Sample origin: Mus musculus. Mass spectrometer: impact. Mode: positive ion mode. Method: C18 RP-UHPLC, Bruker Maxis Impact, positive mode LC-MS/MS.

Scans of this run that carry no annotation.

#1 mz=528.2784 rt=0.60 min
MINOR, 4 to 15%: 148.0594; 157.1096; 199.1071; 201.1183; 227.1075; 242.1278; 258.1577; 270.1263; 287.1506; 354.2161; 372.2433; 381.2279; 382.2178; 399.2285; 483.2528; 484.2620; 502.2864
MAJOR, 15 to 50%: 241.1304; 269.1251; 286.1540; 371.2404; 501.2865
DOMINANT, over 50%: 500.2828; 528.2773

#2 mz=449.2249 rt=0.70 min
TRACE, up to 4%: 129.1035; 159.0759; 199.0707; 316.1895; 431.2136
MINOR, 4 to 15%: 74.0626; 86.0953; 101.0738; 134.0455; 142.1240; 143.1196; 188.1461; 215.1378; 217.0806; 245.0818; 330.1696
MAJOR, 15 to 50%: 235.0911
DOMINANT, over 50%: 187.1447

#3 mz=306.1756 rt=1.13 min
TRACE, up to 4%: 110.0592; 111.0939; 136.0409; 153.1026; 163.0867; 193.1344; 205.0993; 213.1232; 222.1215; 241.1383; 286.1410
MINOR, 4 to 15%: 84.0455; 86.0977; 102.0555; 130.1063; 132.1032; 136.0770; 139.0866; 141.1033; 168.1049; 169.0968; 186.1242; 195.1124; 210.1607; 297.1541
MAJOR, 15 to 50%: 84.0820; 240.1355
DOMINANT, over 50%: 129.1022

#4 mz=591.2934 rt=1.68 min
MINOR, 4 to 15%: 70.0663; 148.0612; 224.1588; 240.1339; 333.1459; 362.1980; 367.2049; 379.2098; 411.7232; 425.2173; 425.7212; 460.2515; 472.2374; 484.2076; 501.2302; 507.3045; 582.2839
MAJOR, 15 to 50%: 110.0725; 157.0969; 185.0930; 235.0916; 251.1491; 361.1973; 376.1911; 424.7182
DOMINANT, over 50%: 223.1554; 332.1451; 591.2932

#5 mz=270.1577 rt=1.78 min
TRACE, up to 4%: 91.0543; 115.0504; 131.0883; 200.1417
MINOR, 4 to 15%: 86.0972; 112.0380; 152.1403; 157.0640; 184.1091; 197.1693; 209.0914; 218.1495; 226.1223
MAJOR, 15 to 50%: 84.0818; 103.0528; 129.1015; 130.0862; 147.1118
DOMINANT, over 50%: 120.0805

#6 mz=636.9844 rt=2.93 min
TRACE, up to 4%: 120.0813; 141.1032; 169.0969; 186.0958; 235.1111; 245.1135; 254.1224; 256.1309; 289.1247; 339.1671; 352.1767; 422.2127; 472.2049; 619.2778
MINOR, 4 to 15%: 129.1036; 157.0972; 166.0865; 189.0880; 312.1211; 332.1618; 385.1740
MAJOR, 15 to 50%: 185.0933; 217.0830; 253.1194; 288.1198; 351.1755; 421.2104
DOMINANT, over 50%: 350.1730

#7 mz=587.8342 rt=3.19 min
MAJOR, 15 to 50%: 102.0555; 115.0870; 129.1031; 183.1142; 212.0935; 229.1197; 244.0944; 251.1579; 294.1461; 344.1829; 365.2311; 422.2651; 431.9312; 454.2330; 488.8044; 491.3236; 506.9716; 583.0084
DOMINANT, over 50%: 86.0979; 110.0724; 183.1501; 226.1202; 231.1255; 355.1627; 519.3161; 549.6484; 549.9834; 550.3183

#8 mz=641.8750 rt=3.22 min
TRACE, up to 4%: 70.0668; 86.0989; 130.0514; 136.0767; 169.1336; 197.1298; 216.1339; 228.1361; 303.1303; 316.1512; 344.1944; 398.2031; 503.2495; 631.3436
MINOR, 4 to 15%: 129.1029; 173.1296; 201.1246; 216.0973; 227.1026; 245.1333
MAJOR, 15 to 50%: 147.0774
DOMINANT, over 50%: 244.1303

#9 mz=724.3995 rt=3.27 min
MINOR, 4 to 15%: 86.0982; 101.0721; 631.3400; 643.3776; 712.3972; 714.3599
MAJOR, 15 to 50%: 129.1029; 169.1346; 183.1502; 198.1252; 201.1235; 216.0984; 216.1357; 218.1143; 233.1287; 354.2151; 356.1951; 413.7175; 425.2528; 470.7795; 471.2803; 524.3213; 621.3752; 644.2851
DOMINANT, over 50%: 173.1295; 200.1037; 201.0886; 226.1196

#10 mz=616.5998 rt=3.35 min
MAJOR, 15 to 50%: 70.0673; 84.0818; 101.0721; 169.1339; 183.1488; 198.1255; 200.1024; 201.0886; 216.1351; 256.1685; 297.1927; 315.2039; 354.2164; 369.2506; 393.9711; 415.9738; 425.2544; 428.2897; 455.9926; 475.9967; 477.9898; 497.2488; 524.3201; 525.3362; 558.0201
DOMINANT, over 50%: 129.1023; 226.1193; 540.0085

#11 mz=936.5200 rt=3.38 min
MINOR, 4 to 15%: 129.1030; 147.0781; 201.1245; 216.0996; 226.1200; 337.1892; 355.2188; 357.2144; 425.2536; 503.2495; 515.2849; 524.3227; 622.8124; 730.4135; 733.4383; 767.9731; 782.9730; 843.4973; 844.5013; 884.4695; 884.9714
MAJOR, 15 to 50%: 173.1295; 354.2158; 732.4355; 732.9386; 781.9706; 782.4717
DOMINANT, over 50%: 936.5187

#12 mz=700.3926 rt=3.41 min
MINOR, 4 to 15%: 70.0671; 84.0456; 86.0981; 101.0725; 115.0877; 169.1345; 197.1302; 303.1325; 337.1912; 357.2138; 470.7794; 480.2228; 621.3747; 631.3458; 643.3798
MAJOR, 15 to 50%: 129.1036; 183.1499; 198.1247; 201.1245; 216.0993; 216.1354; 226.1198; 354.2158; 425.2526; 524.3217
DOMINANT, over 50%: 130.0510; 147.0772; 173.1295

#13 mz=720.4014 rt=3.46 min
MINOR, 4 to 15%: 86.0981; 233.1294; 356.1958; 530.2972; 621.3749; 706.8668
MAJOR, 15 to 50%: 70.0672; 84.0458; 101.0721; 129.1031; 169.1348; 183.1505; 198.1254; 201.1245; 216.1000; 216.1360; 218.1152; 425.2543; 470.7799; 503.2480; 524.3220; 643.3799; 706.3647
DOMINANT, over 50%: 173.1297; 200.1040; 201.0883; 226.1201; 354.2160

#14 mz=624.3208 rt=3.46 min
TRACE, up to 4%: 393.9733; 455.9905; 475.9971; 558.0209
MINOR, 4 to 15%: 477.9922; 540.0090
DOMINANT, over 50%: 622.0322

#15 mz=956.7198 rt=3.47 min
MINOR, 4 to 15%: 129.1034; 173.1304; 197.1294; 216.1427; 226.1206; 229.1012; 244.1367; 371.1952; 372.1554; 389.2041; 486.2218; 503.2477; 524.3240; 730.4134; 732.9371; 782.4699; 843.5002; 951.9669; 952.2213; 952.4656; 952.7087
MAJOR, 15 to 50%: 342.2005; 354.2172; 732.4357; 781.9705; 956.7195
DOMINANT, over 50%: 215.1400; 243.1349

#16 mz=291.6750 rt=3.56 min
TRACE, up to 4%: 138.0666; 140.0826; 157.1087; 172.1134; 175.1195; 183.1492; 236.1408; 242.1285; 276.1829
MINOR, 4 to 15%: 70.0668; 86.0980; 103.0552; 112.0876; 115.0872; 121.0845; 143.0817; 166.0868; 185.1046; 194.1177; 211.1446; 217.1352; 254.1694; 259.1566; 270.1942
MAJOR, 15 to 50%: 253.1673
DOMINANT, over 50%: 120.0814

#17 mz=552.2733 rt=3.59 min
TRACE, up to 4%: 70.0666; 184.1521; 197.1284; 230.1131; 269.1240; 333.1076
MINOR, 4 to 15%: 84.0453; 101.0716; 119.0498; 137.0785; 141.0656; 165.0544; 211.1440; 247.1075; 292.1288; 293.1133; 300.1414; 328.1375; 351.2019; 369.2133; 426.2010; 497.2722
MAJOR, 15 to 50%: 182.0811; 183.1488; 268.1649; 327.1334
DOMINANT, over 50%: 136.0754; 299.1384

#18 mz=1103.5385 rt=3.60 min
TRACE, up to 4%: 183.1490; 211.1438; 310.1391; 351.2021; 468.2082; 479.2602; 498.2720; 523.2536; 693.3581; 795.4082; 923.4668
MINOR, 4 to 15%: 268.1653; 299.1391; 327.1335; 369.2133; 426.2021; 497.2713; 636.3388; 660.3346; 661.3279; 680.3500; 777.4119; 778.4152; 794.4070; 922.4650
MAJOR, 15 to 50%: 679.3473; 1103.5378
DOMINANT, over 50%: 678.3444

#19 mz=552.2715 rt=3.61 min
TRACE, up to 4%: 70.0661; 84.0449; 119.0489; 141.0648; 184.1505; 197.1277; 230.1120; 254.1481; 269.1235; 497.2703
MINOR, 4 to 15%: 101.0708; 137.0782; 165.0536; 211.1435; 247.1057; 268.1643; 292.1273; 293.1124; 300.1407; 328.1359; 351.2009; 369.2125; 426.2010
MAJOR, 15 to 50%: 182.0802; 183.1484; 299.1378; 327.1324
DOMINANT, over 50%: 136.0749

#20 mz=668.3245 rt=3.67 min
TRACE, up to 4%: 70.0662; 200.1096; 244.1355; 245.1118; 284.1454; 360.2006
MINOR, 4 to 15%: 120.0802; 228.1040; 261.1421; 311.1371; 340.1847; 521.2571
MAJOR, 15 to 50%: 136.0749; 199.1065; 227.1011; 243.1324; 283.1423; 359.1980
DOMINANT, over 50%: 358.1953

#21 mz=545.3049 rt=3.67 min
TRACE, up to 4%: 184.1113; 228.1325; 270.1222
MINOR, 4 to 15%: 130.0642; 132.0797; 132.1009; 160.0936; 171.0618; 181.0597; 182.1275; 183.1120; 200.1382; 205.1152; 215.1166; 225.1002; 287.1485; 299.1191; 316.1456; 341.2153; 352.1637; 414.2109; 511.2521
MAJOR, 15 to 50%: 170.0589; 187.0856; 204.1118; 298.1166; 315.1429
DOMINANT, over 50%: 159.0906

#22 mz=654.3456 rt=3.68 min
TRACE, up to 4%: 101.0705; 102.0547; 110.0714; 115.0849; 120.0805; 137.0770; 181.0980; 198.1262; 515.3488; 627.8987
MINOR, 4 to 15%: 70.0667; 84.0451; 86.0970; 129.1017; 132.1000; 169.1324; 197.1255; 215.1377; 226.1181; 243.1311; 300.1389; 328.1346; 328.2224
MAJOR, 15 to 50%: 136.0744; 230.1557; 327.1319
DOMINANT, over 50%: 229.1531; 299.1373

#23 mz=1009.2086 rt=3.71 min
MINOR, 4 to 15%: 129.1013; 166.0844; 216.0961; 237.1215; 347.1679; 365.1789; 503.2430; 631.3315; 720.4362; 730.4015; 731.4000; 733.4296; 768.4617; 843.4809; 844.4938; 930.8337
MAJOR, 15 to 50%: 173.1269; 201.1224; 226.1178; 354.2110; 425.2479; 524.3189; 732.4249; 732.9274; 781.9586; 782.4627; 782.9612
DOMINANT, over 50%: 1009.2068

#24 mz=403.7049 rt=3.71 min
MINOR, 4 to 15%: 70.0663; 86.0975; 103.0542; 116.0699; 121.0838; 136.0748; 141.1015; 153.0996; 169.0965; 220.1492; 223.1534; 227.1005; 233.1387; 246.1139; 248.1444; 296.1586; 316.1612; 318.1791; 347.1783; 348.1763
MAJOR, 15 to 50%: 110.0704; 217.1319; 247.1421; 300.1693; 365.1934
DOMINANT, over 50%: 120.0799; 219.1471; 245.1119

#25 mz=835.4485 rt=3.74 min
MINOR, 4 to 15%: 249.1578; 258.1060; 277.1523; 354.1639; 372.1785; 435.2202; 502.2835; 558.2881; 577.3005; 591.2717; 593.3243; 705.3565
MAJOR, 15 to 50%: 240.0959; 242.1483; 243.1320; 260.1582; 335.1762; 371.1888; 389.2000; 419.2620; 447.2561; 463.2144; 548.3036; 576.2983; 704.3544
DOMINANT, over 50%: 136.0746; 334.1732; 835.4482

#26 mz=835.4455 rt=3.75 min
MINOR, 4 to 15%: 244.1338; 249.1561; 277.1506; 354.1629; 435.2171; 445.2027; 502.2802; 577.3016; 593.3217; 705.3541
MAJOR, 15 to 50%: 240.0959; 242.1473; 243.1304; 258.1059; 260.1581; 335.1759; 371.1902; 372.1747; 389.1992; 419.2613; 447.2549; 463.2142; 548.3003; 576.2977; 704.3536
DOMINANT, over 50%: 136.0741; 334.1721; 835.4465

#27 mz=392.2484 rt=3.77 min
TRACE, up to 4%: 103.0535; 234.1644; 261.1559
MINOR, 4 to 15%: 121.0823; 245.1824
MAJOR, 15 to 50%: 86.0960; 233.1613
DOMINANT, over 50%: 120.0792

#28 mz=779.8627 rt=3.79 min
TRACE, up to 4%: 132.1012; 157.0955; 166.0840; 181.0945; 183.1457; 226.1145; 369.2095; 421.1695; 421.1959
MINOR, 4 to 15%: 86.0960; 182.0784; 185.0889; 234.1642; 235.1412; 253.1136; 262.1591; 263.1334; 292.1247; 351.1715; 393.2518; 497.2659
MAJOR, 15 to 50%: 120.0794; 136.0735; 245.1821; 350.1662; 392.2491
DOMINANT, over 50%: 233.1613; 261.1557

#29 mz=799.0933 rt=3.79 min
MINOR, 4 to 15%: 86.0957; 136.0732; 280.1337; 347.1690; 358.2059; 365.1832; 540.2449
MAJOR, 15 to 50%: 120.0793; 169.1317; 197.1260; 213.1562; 226.1141; 233.1254; 233.1606; 237.1206; 261.1199; 261.1552; 310.2074; 354.2074; 425.2431; 524.3110; 539.2427; 601.3270; 602.3246
DOMINANT, over 50%: 166.0836; 185.1624; 279.1301; 414.2312

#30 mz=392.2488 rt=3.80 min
TRACE, up to 4%: 103.0531; 234.1641
MINOR, 4 to 15%: 121.0823; 245.1822
MAJOR, 15 to 50%: 86.0960; 233.1611
DOMINANT, over 50%: 120.0791

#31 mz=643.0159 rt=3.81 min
MINOR, 4 to 15%: 120.0790; 127.0849; 137.0762; 159.0889; 175.1152; 181.0938; 186.0861; 250.1562; 292.1248; 310.2079; 367.2281; 379.1937; 465.2461; 478.2574
MAJOR, 15 to 50%: 86.0965; 129.1001; 155.0793; 183.1463; 211.1411; 240.1670; 266.1098; 268.1610; 277.1500; 351.1978; 464.7473; 530.3325
DOMINANT, over 50%: 136.0736; 249.1558

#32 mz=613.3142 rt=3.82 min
MINOR, 4 to 15%: 121.0824; 159.0887; 183.1463; 220.1485; 235.1418; 382.6996; 423.2287
MAJOR, 15 to 50%: 129.1006; 136.0742; 141.1007; 156.0744; 169.0935; 173.1257; 199.1049; 217.1304; 227.0991; 245.1246; 247.1409; 300.1876; 326.1672; 337.2178; 365.2137; 366.2129; 521.2844
DOMINANT, over 50%: 120.0792; 201.1213; 219.1458; 520.2794

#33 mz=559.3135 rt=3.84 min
MINOR, 4 to 15%: 72.0819; 145.0805; 183.1089; 199.0824; 216.1067; 217.1311; 238.1134; 244.0896; 244.1260; 283.1368; 351.1977
MAJOR, 15 to 50%: 86.0954; 120.0799; 129.1001; 156.0742; 182.0582; 183.1465; 184.0681; 185.1622; 200.1375; 230.1096; 235.1421; 266.1095; 310.1144; 327.1394
DOMINANT, over 50%: 136.0738; 144.0793; 171.0894

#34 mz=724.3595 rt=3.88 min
MINOR, 4 to 15%: 173.1262; 198.0850; 217.1303; 234.1505; 328.1622; 391.6842; 552.2542; 658.8148
MAJOR, 15 to 50%: 86.0964; 132.1004; 187.1417; 215.1370; 216.0950; 245.1254; 285.1157; 327.1675; 346.1724; 457.2032; 475.2140; 542.7441; 543.2456; 551.7500; 570.2844; 671.3306
DOMINANT, over 50%: 169.1310; 197.1262; 233.1462; 326.1668

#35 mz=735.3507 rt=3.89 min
MINOR, 4 to 15%: 70.0659; 86.0981; 120.0800; 132.1001; 136.0726; 170.1331; 183.1464; 198.1256; 200.1382; 211.1427; 214.1244; 215.1344; 217.1321; 228.1313; 229.1117; 279.1312; 409.2387; 573.2739; 620.3239; 638.3379
MAJOR, 15 to 50%: 129.1005; 233.1470; 327.1699
DOMINANT, over 50%: 169.1310; 197.1255; 213.1206; 326.1652; 735.3518

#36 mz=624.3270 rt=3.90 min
TRACE, up to 4%: 393.9655; 455.9806; 475.9867
MINOR, 4 to 15%: 477.9829; 539.9984; 558.0090
DOMINANT, over 50%: 622.0203

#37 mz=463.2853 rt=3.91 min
TRACE, up to 4%: 132.0998; 234.1648; 246.1858; 332.1926
MINOR, 4 to 15%: 121.0826; 192.1182; 220.1129; 233.1615; 261.1560
MAJOR, 15 to 50%: 86.0962; 219.1097; 245.1825
DOMINANT, over 50%: 120.0793; 191.1152

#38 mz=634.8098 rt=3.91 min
TRACE, up to 4%: 246.1193; 618.2980
MINOR, 4 to 15%: 70.0659; 86.0957; 130.0483; 136.0733; 147.0743; 228.1309; 229.0906; 233.1255; 243.1053; 246.1410; 256.1397; 261.1203; 280.1333; 284.1355; 340.1202; 342.1725; 357.1466; 359.1989; 390.1727; 470.2282; 487.1859; 504.2125; 600.2689; 612.3727; 617.2936
DOMINANT, over 50%: 279.1299

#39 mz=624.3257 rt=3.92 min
TRACE, up to 4%: 393.9651; 455.9806; 475.9878
MINOR, 4 to 15%: 477.9824; 539.9978; 558.0093
DOMINANT, over 50%: 622.0196

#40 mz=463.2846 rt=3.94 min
TRACE, up to 4%: 132.0997; 261.1562
MINOR, 4 to 15%: 121.0823; 192.1182; 220.1121; 233.1611
MAJOR, 15 to 50%: 86.0961; 219.1091; 245.1822
DOMINANT, over 50%: 120.0792; 191.1148

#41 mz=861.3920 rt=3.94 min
TRACE, up to 4%: 70.0656; 120.0793; 211.1410; 523.2470; 636.3282; 637.2711; 761.3708; 794.3952
MINOR, 4 to 15%: 157.0946; 166.0833; 183.1460; 268.1614; 300.1372; 328.1320; 332.1555; 369.2076; 421.2014; 426.1957; 427.1990; 497.2644; 660.3251
MAJOR, 15 to 50%: 136.0734; 185.0892; 253.1143; 299.1344; 351.1692
DOMINANT, over 50%: 327.1289; 350.1656

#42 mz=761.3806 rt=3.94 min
MAJOR, 15 to 50%: 120.0796; 159.1102; 187.1048; 212.1355; 226.1154; 269.1022; 278.1445; 295.1348; 296.1541; 363.1721; 380.1646; 395.2219; 397.1591; 410.1977; 485.2313; 485.7334; 623.7986; 632.8062; 633.3043; 673.3290; 682.3392; 682.8393; 747.8582; 748.3591; 759.3223
DOMINANT, over 50%: 323.1669; 392.1870; 640.3564

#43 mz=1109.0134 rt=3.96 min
MINOR, 4 to 15%: 184.1049; 205.0942; 309.1501; 316.1457; 318.1757; 394.2386; 413.1964; 422.2336; 527.2382; 546.2664; 624.2885; 737.3710; 845.3958; 845.8985; 846.3979; 952.4465; 1006.4697; 1006.9697; 1007.4778
MAJOR, 15 to 50%: 183.1463; 211.1409; 212.1000; 416.2305; 950.9421; 951.4442; 951.9443
DOMINANT, over 50%: 415.2279; 1109.0131

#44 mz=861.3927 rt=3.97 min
TRACE, up to 4%: 167.0799; 332.1558; 352.1678; 380.1411; 479.2534; 523.2460
MINOR, 4 to 15%: 70.0656; 120.0793; 157.0948; 166.0843; 183.1472; 211.1405; 268.1612; 300.1367; 328.1318; 369.2077; 421.2015; 426.1955; 427.1997; 497.2640; 660.3245
MAJOR, 15 to 50%: 136.0737; 185.0891; 253.1147; 299.1346; 327.1289; 351.1695
DOMINANT, over 50%: 350.1657

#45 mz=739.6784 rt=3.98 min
MINOR, 4 to 15%: 70.0651; 86.0963; 129.1009; 146.0571; 167.0781; 184.1057; 184.1493; 189.0715; 203.0627; 206.0952; 213.1056; 309.1503; 316.1461; 318.1765; 325.1811; 416.2315; 422.2332; 462.2310; 624.2900; 669.3054; 678.3147
MAJOR, 15 to 50%: 159.0896; 183.1467; 205.0941; 211.1414; 212.1001; 415.2282
DOMINANT, over 50%: 188.0678

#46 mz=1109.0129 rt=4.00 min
MINOR, 4 to 15%: 86.0964; 184.1056; 205.0930; 309.1503; 316.1426; 318.1783; 413.1987; 463.2664; 481.2743; 498.2825; 527.2383; 546.2661; 737.3674; 845.4033; 845.8962; 952.4490
MAJOR, 15 to 50%: 183.1470; 211.1406; 416.2312; 422.2350; 462.2603; 480.2692; 950.9442; 951.4439; 951.9446
DOMINANT, over 50%: 212.1000; 415.2275; 1109.0137

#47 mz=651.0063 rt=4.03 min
MINOR, 4 to 15%: 72.0813; 121.0813; 129.0993; 159.0888; 186.1184; 199.1035; 228.1003; 240.1293; 243.1296; 244.0880; 248.1407; 256.1381; 316.1597; 318.1784; 333.1885; 417.1715; 473.2354; 545.2838
MAJOR, 15 to 50%: 141.0985; 169.0943; 217.1295; 220.1484; 227.0986; 245.1246; 247.1383; 326.1643
DOMINANT, over 50%: 120.0787; 219.1449

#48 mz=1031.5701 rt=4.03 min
TRACE, up to 4%: 464.2596; 516.2900; 1031.5685
MINOR, 4 to 15%: 126.0196; 337.2465; 355.2568; 463.2618; 482.2701; 498.2797; 499.2820
MAJOR, 15 to 50%: 462.2589; 481.2724
DOMINANT, over 50%: 480.2687

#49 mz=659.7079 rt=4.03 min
MINOR, 4 to 15%: 101.0691; 132.1000; 160.0922; 187.0836; 242.1447; 270.1190; 287.1451; 425.7424; 616.8514; 617.3448; 652.8867
MAJOR, 15 to 50%: 86.0950; 130.0619; 200.1360; 231.1666; 298.1107; 315.1399; 439.7375; 440.2406; 496.2786; 496.7820; 539.3018; 539.8032; 595.8446; 596.3430; 652.3822
DOMINANT, over 50%: 129.1000; 159.0882

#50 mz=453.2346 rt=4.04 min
MINOR, 4 to 15%: 70.0654; 121.0824; 130.0482; 141.1006; 147.0733; 171.1465; 183.1089; 199.1393; 218.1326; 220.1486; 229.1134; 248.1439; 300.1644; 316.1621; 318.1758; 321.1895; 342.1750; 343.1765; 415.2261
MAJOR, 15 to 50%: 169.0940; 199.1034; 217.1298; 227.0981; 245.1247; 247.1395; 344.1767
DOMINANT, over 50%: 120.0788; 219.1452

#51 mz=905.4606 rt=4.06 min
TRACE, up to 4%: 296.1551; 326.1651; 420.2215
MINOR, 4 to 15%: 120.0790; 169.0949; 199.1038; 217.1297; 219.1448; 245.1232; 247.1379; 279.1292; 316.1599; 318.1762; 415.2265; 471.2148; 491.2424; 534.2980; 562.2924; 563.2963; 590.2981; 660.3305
MAJOR, 15 to 50%: 227.0986; 345.1787; 589.2949; 659.3286; 905.4601
DOMINANT, over 50%: 344.1758; 588.2921
